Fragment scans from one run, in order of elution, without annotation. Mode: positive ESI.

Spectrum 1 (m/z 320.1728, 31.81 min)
ProductMz;Abundance
238.2747;77
236.7553;54
224.0104;46
205.9201;52
202.9014;448
195.8678;69
187.2207;46
182.9391;261
162.9046;999
157.9943;53
157.8936;52
156.8668;215
147.8981;132
142.9293;71
138.9611;318
131.0854;396
121.0692;98
109.0983;179
109.0719;155
104.1198;52
101.0452;494
100.1357;75
100.0474;979

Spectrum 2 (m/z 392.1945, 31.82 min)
ProductMz;Abundance
384.8853;49
368.9600;49
368.1687;49
329.8646;68
317.7715;49
302.7519;49
299.9957;49
298.9852;50
286.9516;69
276.9175;226
260.1573;78
259.7066;49
256.9308;228
216.9568;49
210.1955;62
208.9956;49
186.9091;169
173.8038;73
164.1624;49
160.9110;173
157.1535;50
152.1089;148
127.1199;63
111.9803;412
109.9425;257
109.0585;93
100.0801;161
100.0501;999

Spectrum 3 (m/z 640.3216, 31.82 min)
ProductMz;Abundance
619.3187;22
600.5043;25
600.3126;130
597.2639;76
583.2239;62
574.2710;58
573.2571;116
563.3625;62
515.7423;22
512.6936;70
508.0037;41
491.2487;22
469.8185;25
468.7400;25
455.1906;92
436.2288;43
353.0349;30
326.7634;46
303.8849;21
278.2921;26
265.1086;81
218.0987;54
216.0906;22
210.0835;193
204.8697;25
176.0695;33
136.0644;999
130.1048;25
130.0648;129
125.0658;72
123.0406;50
120.1497;30
120.1316;21
120.0827;23
100.0482;656
100.0018;67

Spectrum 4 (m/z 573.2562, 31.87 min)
ProductMz;Abundance
573.2535;999
531.2278;21
503.3215;7
503.2390;26
503.1480;10
502.2414;65
501.9911;9
501.9166;12
501.2388;93
500.3004;7
486.2781;8
486.2187;23
485.2260;6
445.3021;8
442.6779;15
413.1589;23
345.1460;10
344.1407;77
343.6854;12
343.1367;244
325.1884;18
272.1224;30
271.1226;60
239.2912;7
230.1667;9
215.0677;8
205.1193;20
179.0691;18
127.0687;8
127.0403;22
114.0950;15

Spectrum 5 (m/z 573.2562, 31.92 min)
ProductMz;Abundance
573.2593;999
505.8227;12
502.5877;17
502.2696;40
502.2232;25
501.4791;8
501.3847;43
501.2368;163
495.9671;11
485.1951;13
484.7695;7
484.6878;9
458.1931;15
395.0405;27
374.8607;15
344.2837;11
344.1411;39
343.2558;12
343.1415;320
337.0002;17
328.1229;7
315.0601;45
310.1451;28
296.1077;15
289.1503;8
277.2013;65
271.0880;82
253.2982;10
253.1047;113
251.0861;38
161.0382;47
124.0527;8
113.0531;30

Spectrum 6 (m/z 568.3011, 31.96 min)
ProductMz;Abundance
271.1131;102
173.1331;21
143.0803;52
125.0560;21
101.0514;132
101.0121;30
100.1029;44
100.0478;999

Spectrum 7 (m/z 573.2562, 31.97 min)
ProductMz;Abundance
573.2538;999
520.2375;21
504.9484;9
503.2089;45
502.8300;14
502.5472;8
502.4264;9
502.2332;34
501.2257;87
493.1464;13
487.0230;7
486.1986;17
477.9441;6
468.7194;16
457.2203;24
435.3287;12
425.0780;9
413.1866;21
399.1530;16
349.1710;6
345.1369;20
344.3283;10
344.1490;113
343.1391;137
326.1384;38
291.1331;15
271.1147;106
269.1377;16
253.0996;98
249.0982;7
193.1095;15
140.0626;27
129.1019;11
100.0426;8

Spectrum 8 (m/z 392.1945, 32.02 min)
ProductMz;Abundance
366.7696;53
346.6776;42
345.8466;42
312.0534;202
268.2710;59
252.8868;58
209.8405;42
202.1004;44
200.0938;266
188.9064;68
173.0909;227
156.9001;110
154.1966;50
151.0741;81
147.9349;42
146.1124;435
138.0281;114
125.9401;125
119.1127;117
118.8977;42
117.0689;142
109.0964;200
100.0928;152
100.0463;999

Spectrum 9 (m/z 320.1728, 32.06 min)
ProductMz;Abundance
281.0039;31
261.2928;22
259.8618;33
219.1292;25
207.2077;23
201.9222;66
186.9180;169
182.1833;29
180.1277;26
155.0473;34
150.1234;22
140.9221;96
125.0584;176
112.1063;29
111.0757;73
105.9680;29
103.0474;70
103.0202;70
101.0473;62
100.9506;83
100.9334;66
100.1246;48
100.0488;999

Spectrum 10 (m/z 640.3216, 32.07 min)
ProductMz;Abundance
623.2755;63
612.2414;197
573.2509;221
563.6752;35
554.6059;41
543.2184;76
469.2607;41
467.1517;49
411.0562;41
396.4359;96
378.1764;41
347.4240;41
337.2089;59
337.1419;208
332.3369;164
330.1246;49
330.0558;212
304.3163;44
297.0966;227
283.1395;105
271.1605;65
258.9308;55
258.1576;35
246.9704;52
235.1130;52
211.0863;41
194.1143;172
186.1062;41
173.9642;41
138.0588;76
136.0607;999
117.0499;235
114.0604;42
105.0634;141
101.0585;151
100.0488;963

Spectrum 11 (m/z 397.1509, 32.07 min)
ProductMz;Abundance
325.6879;55
316.7416;54
306.8861;76
292.8394;174
279.2673;54
262.1555;76
262.0984;58
214.1162;119
209.0978;310
188.8424;422
164.8158;65
157.0235;120
146.0535;554
136.8504;68
123.0352;167
121.9637;79
109.9890;54
104.9913;999

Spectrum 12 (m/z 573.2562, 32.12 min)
ProductMz;Abundance
573.2563;999
538.1520;42
522.1409;22
505.4716;27
502.2282;15
501.2299;124
486.2714;11
486.1996;32
483.1413;24
429.2064;29
413.1790;16
374.3166;21
358.8266;26
358.1591;19
356.1332;23
345.1384;29
344.1490;65
343.8684;12
343.3833;17
343.1387;297
326.0533;9
325.1204;52
290.1336;18
275.1091;40
273.1112;14
272.1173;10
271.1136;88
253.1417;13
253.1017;20
219.0659;9
213.0873;27
140.9797;17
140.0669;32
118.0341;54
117.0530;22
110.0668;16

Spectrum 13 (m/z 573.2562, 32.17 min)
ProductMz;Abundance
573.2543;999
569.9099;16
568.1452;13
517.2269;26
503.5965;9
502.2286;36
501.6716;20
501.2271;176
485.2138;27
457.1947;10
429.1833;17
413.1916;25
372.8210;16
346.1555;10
344.1486;23
343.2908;15
343.1377;399
341.1572;12
338.8393;13
309.8851;9
299.1422;25
289.1155;46
281.1476;30
271.1207;100
241.0819;35
237.1201;18
187.0741;34
141.9966;38
140.0710;33
113.0694;17

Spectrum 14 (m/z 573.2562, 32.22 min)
ProductMz;Abundance
573.2527;999
569.4646;11
541.1859;30
502.2222;17
501.6889;13
501.2395;183
485.1981;41
475.2351;15
457.2621;13
457.1973;24
452.3276;15
429.2054;20
413.1891;12
345.1021;12
344.2994;22
344.1320;70
343.8796;25
343.1373;466
325.1202;19
290.1152;20
289.1216;53
279.0157;39
205.0585;28
141.8941;10
113.0648;31
111.0065;23
103.0398;15

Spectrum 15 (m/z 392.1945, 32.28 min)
ProductMz;Abundance
387.3167;76
333.0642;71
292.9384;86
286.0505;232
274.8993;208
274.8395;735
265.2886;89
250.1278;119
245.9975;72
214.8541;115
209.0439;359
164.0422;264
136.9306;129
125.1064;72
102.0571;173
101.0427;106
100.0912;78
100.0487;999

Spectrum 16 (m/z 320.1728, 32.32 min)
ProductMz;Abundance
317.7510;34
306.0043;47
273.2351;34
247.1398;47
239.7264;41
221.0793;104
203.2411;61
198.9738;96
193.0187;275
190.8531;34
181.0982;85
171.8691;62
165.8991;36
163.0335;283
161.0680;163
159.8968;456
157.1057;171
140.9573;363
136.9504;94
136.9059;298
136.1068;68
134.0129;155
129.0691;168
125.0567;567
121.0118;116
100.9098;36
100.1198;79
100.0940;67
100.0484;999

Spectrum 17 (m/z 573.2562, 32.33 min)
ProductMz;Abundance
573.2543;999
558.2806;7
517.2079;7
503.2332;18
502.2364;32
501.9665;6
501.2357;162
488.7734;6
485.3119;6
485.2040;84
458.1773;15
353.0588;32
348.9699;14
346.1729;6
345.3784;7
345.1444;16
344.7531;11
344.1486;27
343.3882;5
343.1411;209
325.1335;7
299.1972;17
271.1172;74
270.1004;9
266.1776;8
266.1541;9
254.1042;18
253.1017;33
230.2907;19
221.1138;28
210.0548;8
135.0651;15
135.0421;16

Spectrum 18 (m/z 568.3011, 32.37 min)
ProductMz;Abundance
524.3792;50
380.8873;22
271.1068;31
239.0874;72
226.9349;61
223.0882;40
205.1221;40
171.0616;40
143.0715;160
137.0542;71
125.0769;31
125.0474;62
124.9450;27
113.0620;73
103.0116;59
102.0599;42
101.0534;219
101.0033;33
100.0474;999

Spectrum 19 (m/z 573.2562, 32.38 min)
ProductMz;Abundance
573.2542;999
545.2719;19
544.2388;14
527.1701;14
504.5877;22
503.2885;14
502.9045;11
502.2454;63
501.2342;193
485.1945;34
458.2040;36
443.1600;21
430.2065;25
413.1667;39
393.7864;11
372.7357;10
348.3705;13
344.1398;111
343.6596;12
343.1411;469
325.1342;61
319.1446;20
305.3302;9
295.0996;11
289.1378;10
272.1095;56
271.1199;41
255.8128;10
221.0698;10
219.1284;51
181.0226;35
159.1113;33
156.0347;37

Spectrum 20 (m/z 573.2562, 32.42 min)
ProductMz;Abundance
573.2536;999
569.2328;6
543.2411;40
503.2112;19
502.4269;17
502.2426;33
501.8125;8
501.2292;211
493.0818;24
485.1924;54
478.8736;14
445.1537;11
441.1687;7
432.2928;42
400.2524;6
382.2282;7
344.2254;11
344.1468;77
343.1392;170
304.2632;7
274.0874;6
272.1238;23
271.1125;71
266.0347;25
253.1113;20
234.9725;6
215.0230;46
209.0744;19
153.0500;15
132.1069;27
113.9668;30

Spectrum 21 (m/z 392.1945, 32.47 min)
ProductMz;Abundance
382.4521;36
354.8576;58
326.8460;36
277.1214;116
268.8461;392
264.9066;44
235.8860;36
221.1346;65
221.0911;79
211.1441;389
199.0614;43
198.9565;37
198.8873;295
197.9967;44
180.0263;37
175.7978;46
165.2037;54
144.9906;36
123.9374;79
123.0401;180
121.1083;277
110.9727;49
109.1182;82
109.0631;472
104.1023;51
101.0454;44
100.1158;44
100.0486;999

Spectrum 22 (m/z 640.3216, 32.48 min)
ProductMz;Abundance
611.2282;123
579.2331;141
561.9367;48
555.1723;57
548.2189;86
528.1550;57
527.3008;76
527.0917;160
513.1678;264
510.3544;77
497.5768;48
490.2334;58
485.4569;94
413.1244;368
410.1822;260
404.1949;106
391.0217;127
378.1319;104
373.8472;48
369.1232;49
348.3503;69
312.1231;77
312.0490;87
295.9558;48
285.1154;143
207.1337;88
200.1044;57
199.0698;443
195.0912;471
186.1218;122
165.0514;132
136.0625;999
126.0750;47
113.0550;371
101.0460;571
100.0495;942

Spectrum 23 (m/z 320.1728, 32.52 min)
ProductMz;Abundance
306.7458;40
299.3713;74
291.1131;213
285.0463;40
269.9803;40
243.0168;40
233.0279;48
230.1176;36
202.9676;47
202.9058;165
196.1949;47
188.0648;123
187.8832;40
183.7797;36
182.9667;261
177.1003;79
163.0453;142
158.1529;41
153.9100;75
140.9794;54
140.9265;41
131.0951;37
128.9375;256
117.1032;57
117.0680;427
116.9073;507
114.9837;122
110.8974;38
100.0488;999

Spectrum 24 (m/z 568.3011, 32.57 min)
ProductMz;Abundance
490.0458;28
288.8543;54
284.9326;74
251.0898;33
152.0386;24
115.0478;57
101.0445;153
100.9895;47
100.0492;999

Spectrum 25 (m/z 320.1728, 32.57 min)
ProductMz;Abundance
305.2737;25
305.1146;42
262.8521;41
253.9165;25
219.8058;91
209.8672;121
184.9288;35
184.8962;35
171.0694;36
160.9734;205
153.0826;30
138.9677;31
133.1093;32
133.0729;35
125.0922;67
125.0573;359
114.9094;62
114.8769;384
110.0179;55
109.9679;37
109.9409;110
101.0488;202
100.9315;35
100.0997;50
100.0479;999

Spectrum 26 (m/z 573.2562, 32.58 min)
ProductMz;Abundance
573.2515;999
570.4172;14
508.1313;5
503.4809;7
502.2278;13
501.4084;12
501.2289;191
495.5040;6
485.2079;6
467.1332;17
344.7209;20
344.1397;48
343.6859;10
343.3948;7
343.3676;7
343.2483;11
343.1911;27
343.1392;195
342.8510;11
341.1055;43
326.1271;14
325.1485;22
313.2894;5
311.1252;6
289.1749;11
289.1265;10
288.1120;9
273.1209;6
271.1144;78
253.1162;6
233.1121;31
227.1155;6

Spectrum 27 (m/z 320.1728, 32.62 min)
ProductMz;Abundance
312.7808;28
311.1525;33
307.3677;28
294.2921;27
292.9952;39
274.3169;35
202.9816;27
202.9113;105
199.0803;128
190.2208;28
189.0638;172
160.9001;33
156.9802;55
156.8957;131
149.1838;27
145.1066;84
145.0641;56
141.0717;45
137.8575;50
129.0753;580
125.0625;219
125.0209;340
123.0782;162
119.0829;250
101.0698;125
100.0478;999

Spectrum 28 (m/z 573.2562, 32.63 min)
ProductMz;Abundance
573.2548;999
556.1303;13
529.3557;7
529.2216;17
503.3524;6
503.1765;17
502.2259;55
501.3051;30
501.2372;81
485.8392;7
485.1856;46
457.2014;17
440.7485;9
418.1209;11
412.8192;6
404.1220;13
387.1556;7
385.7505;6
370.1467;30
369.1630;30
345.1340;24
344.4270;7
344.1371;56
344.0504;10
343.8917;7
343.1406;266
293.1453;42
271.1132;35
254.9079;16
178.1119;6
168.1094;21

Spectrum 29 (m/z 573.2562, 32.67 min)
ProductMz;Abundance
573.2573;999
558.2255;18
529.1893;23
515.2230;9
502.4030;14
502.2341;38
501.5035;8
501.2333;221
485.3571;14
478.0570;36
429.1796;16
346.1512;15
344.1402;58
343.1395;301
339.9165;7
332.9825;34
271.1180;75
270.0559;15
255.1349;33
253.1599;6
253.1130;17
213.2124;6
213.0331;51
152.1089;17
136.0815;17
136.0562;33
105.0676;58
104.0444;43

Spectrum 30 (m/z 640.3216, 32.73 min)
ProductMz;Abundance
624.2259;145
581.0071;87
574.2405;236
573.2490;241
509.1872;225
475.3433;66
475.2256;119
454.7156;49
447.2514;49
429.0295;58
428.0353;209
426.2220;113
384.2248;49
346.3259;77
346.1145;377
292.2650;57
292.1968;367
281.1741;103
274.1725;122
264.8759;68
229.0845;142
194.0788;109
192.0715;142
164.0578;134
164.0285;341
136.0609;620
133.0845;265
123.0808;525
120.0796;141
108.1298;76
108.0884;535
103.0130;47
100.1332;49
100.1000;56
100.0450;999

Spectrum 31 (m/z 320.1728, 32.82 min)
ProductMz;Abundance
297.7097;39
287.7993;35
214.8632;53
196.9683;355
182.9220;42
180.1566;39
177.0548;122
171.0844;164
170.9664;50
164.1257;33
162.8886;40
140.9100;133
122.0174;102
121.1053;131
119.0812;177
116.9923;508
110.9767;35
105.1151;72
105.0700;219
101.0590;144
100.1055;59
100.0468;999
100.0081;39

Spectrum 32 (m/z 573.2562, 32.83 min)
ProductMz;Abundance
573.2528;999
570.9250;16
569.5515;15
502.3255;12
502.2515;21
501.5005;11
501.2268;122
499.1670;30
485.2026;43
471.1723;19
459.7595;21
459.2250;40
429.1437;12
396.7306;42
365.1569;20
344.9751;14
344.4221;11
344.1409;124
343.1384;525
337.1489;32
325.1312;18
323.1394;13
309.1104;20
277.0142;21
271.1128;39
253.1053;14
167.0860;20
153.0471;32
137.0434;20
131.0904;30
123.0784;38

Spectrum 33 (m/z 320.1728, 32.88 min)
ProductMz;Abundance
309.8718;51
274.3324;45
221.0834;72
220.9930;121
220.9172;452
217.0860;92
202.9078;466
197.1679;44
194.7877;44
188.9318;221
185.0616;254
177.8668;61
169.1282;59
166.9318;51
152.8772;51
149.9539;51
149.0983;399
144.9162;60
125.0591;731
123.0812;356
120.0741;152
116.0803;61
115.9345;99
108.0218;527
107.1298;115
107.0816;535
105.0715;96
100.8572;59
100.1155;60
100.0489;999

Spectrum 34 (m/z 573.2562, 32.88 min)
ProductMz;Abundance
573.2542;999
529.2102;22
505.0118;8
503.2756;7
502.7492;10
502.2290;121
501.6586;7
501.2364;133
485.2063;41
458.2262;9
437.8104;46
431.2354;18
423.7348;7
413.1692;19
380.8442;10
352.9011;23
351.1059;32
345.1480;52
344.9560;8
344.1406;43
343.1386;297
335.9719;16
325.1255;7
297.0721;21
291.0407;10
287.0867;26
281.1167;7
271.1127;60
261.0863;49
257.9708;16
239.0922;40
225.8256;14
208.0667;18
183.0542;20
165.0582;13

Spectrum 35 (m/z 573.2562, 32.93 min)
ProductMz;Abundance
573.2535;999
529.2352;43
502.8500;13
502.2404;71
502.1730;16
501.2343;143
486.2103;50
485.1843;15
471.2577;25
457.1961;68
429.1974;23
417.1718;71
414.1668;15
379.1650;24
361.7704;23
348.8208;12
344.9460;11
344.1398;38
343.4256;11
343.2517;14
343.1345;400
326.1240;25
325.1133;12
295.1246;32
293.8484;11
289.1208;15
283.6996;10
272.0158;14
271.1166;136
264.1111;20
256.8402;16
253.1051;58
221.0744;12
182.0597;20
113.0548;68
110.0679;17

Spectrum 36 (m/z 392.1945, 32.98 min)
ProductMz;Abundance
378.2117;88
377.4530;87
345.8466;122
318.9153;87
296.2019;93
288.9254;88
235.0450;281
232.2253;87
223.0813;334
222.9164;261
197.2174;93
189.0399;999
180.8874;140
180.8607;218
174.9055;311
174.8792;348
172.0368;975
156.2006;88
123.0537;593
117.9073;90
101.0603;795
100.0883;279
100.0386;675
100.0088;141

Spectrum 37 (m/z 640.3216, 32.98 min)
ProductMz;Abundance
613.9455;36
589.2238;48
585.2487;300
579.0819;42
573.4481;49
573.2646;249
507.2275;236
478.8014;54
477.2307;69
468.5077;152
450.4794;36
450.1712;170
431.3147;38
431.2329;64
410.9203;58
410.8395;60
373.4268;42
363.1245;236
329.1828;143
279.0206;45
263.9459;36
262.8702;69
262.1003;42
255.1414;83
243.0960;209
223.0988;51
216.1495;70
216.0944;134
140.1242;56
140.1024;57
140.0659;240
136.0621;809
134.0993;332
100.8791;62
100.1086;50
100.0480;999

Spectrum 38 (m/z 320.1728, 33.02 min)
ProductMz;Abundance
304.1944;23
277.7366;20
270.0837;23
216.1069;56
214.8204;39
213.8584;21
203.0139;20
168.9017;108
161.0064;40
160.9671;98
158.8827;197
157.0564;36
142.9154;122
130.0885;42
126.0620;124
115.0105;59
114.9711;40
111.8644;112
109.1009;40
100.0474;999

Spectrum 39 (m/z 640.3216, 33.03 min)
ProductMz;Abundance
613.3261;34
540.7380;71
540.6917;116
526.4319;82
513.0013;51
510.6738;38
509.2071;66
502.2764;32
502.2139;103
498.7845;40
493.4100;38
466.1149;52
437.9921;45
427.2155;253
422.2148;32
417.3829;38
367.1849;33
367.1223;349
355.2353;152
343.1380;89
249.0343;204
232.1811;45
232.1260;94
232.0771;405
219.0191;32
216.0792;141
200.0959;95
189.0850;55
143.0664;108
136.0646;507
125.0435;273
110.0687;51
101.0441;33
101.0182;35
100.1351;33
100.0487;999

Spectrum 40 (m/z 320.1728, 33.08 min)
ProductMz;Abundance
293.2619;72
276.1763;73
243.3024;144
224.8522;73
220.9142;132
217.1100;55
202.9187;701
193.9817;63
188.9769;114
188.9221;342
184.8967;145
182.0056;62
181.9384;169
170.8667;320
170.1663;64
167.1610;115
167.0871;401
121.1491;62
120.9660;72
110.9804;84
105.0687;978
101.0535;506
100.0483;999

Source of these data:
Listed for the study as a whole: mouse, rat, dog, Homo sapiens
Instrument: 6530 QTOF
Time: 4 hours
Material: liver microsomes
Title: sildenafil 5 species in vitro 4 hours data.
